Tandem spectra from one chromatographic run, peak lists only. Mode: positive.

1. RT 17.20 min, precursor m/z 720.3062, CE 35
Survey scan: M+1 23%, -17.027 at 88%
**>50%** 331.106,457.096
**15-50%** 342.989,702.223,487.195,308.923,522.285,291.018,468.981,492.744,646.930,523.120,472.663,439.157,400.069,360.806,505.386,275.272

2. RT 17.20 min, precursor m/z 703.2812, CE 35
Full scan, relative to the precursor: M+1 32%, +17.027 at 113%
**>50%** 685.128,682.348,541.155,620.268,522.200,573.486
**15-50%** 640.588,223.127,556.139,636.141,585.074,539.802,667.525,343.001,686.099,341.331,582.618,545.643

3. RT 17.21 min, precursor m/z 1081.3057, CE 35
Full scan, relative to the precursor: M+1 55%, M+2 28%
**>50%** 1010.480
**15-50%** 964.510,1053.632,595.216,654.214,879.563,608.309,897.095,546.842
**4-15%** 915.329,985.658

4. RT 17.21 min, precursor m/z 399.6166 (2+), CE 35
**>50%** 335.047,383.924,369.145,236.981,383.060
**15-50%** 381.094,341.037,353.170,203.299,526.382,585.479,309.035,254.741,249.906,540.850,318.183
**4-15%** 319.804,205.057

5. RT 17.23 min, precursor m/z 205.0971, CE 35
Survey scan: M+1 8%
**>50%** 188.060

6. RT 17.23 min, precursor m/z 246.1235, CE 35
**>50%** 204.990
**15-50%** 204.056,222.801,228.188,218.044,203.031
**4-15%** 202.236,230.990,229.081,199.935,207.182,211.181,177.049,190.056,232.024

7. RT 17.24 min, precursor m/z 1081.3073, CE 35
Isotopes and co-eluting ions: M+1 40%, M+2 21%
**>50%** 879.384,1010.636
**15-50%** 1053.650,1063.744,878.452,964.610,808.623,838.627,557.423,329.052,784.628,967.540
**4-15%** 1062.456,872.188,992.405,995.540,751.641

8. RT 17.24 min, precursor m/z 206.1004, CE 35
**>50%** 189.084
**4-15%** 188.257

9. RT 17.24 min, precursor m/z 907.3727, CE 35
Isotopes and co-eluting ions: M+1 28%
**>50%** 343.140,331.176
**15-50%** 469.249,457.199,313.114,360.883,273.322,291.155,727.085,889.070,486.994,409.227,287.079,844.980,403.244
**4-15%** 397.185,308.920,347.184

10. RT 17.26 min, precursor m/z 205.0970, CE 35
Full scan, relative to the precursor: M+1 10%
**>50%** 188.097

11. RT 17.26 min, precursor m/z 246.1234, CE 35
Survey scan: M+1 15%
**>50%** 205.041
**15-50%** 204.068,203.049,228.095,223.032,218.014
**4-15%** 207.062,200.186,231.208,180.179,237.088,202.059

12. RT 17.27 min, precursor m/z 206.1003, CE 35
**>50%** 189.047
**4-15%** 188.236

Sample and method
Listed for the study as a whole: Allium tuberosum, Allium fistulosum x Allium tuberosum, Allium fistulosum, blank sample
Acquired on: LTQ-FT (Thermo Fisher Scientific)
This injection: organism: Allium fistulosum x Allium tuberosum; cultivar: Nakamidori; tissue: leaf
Study: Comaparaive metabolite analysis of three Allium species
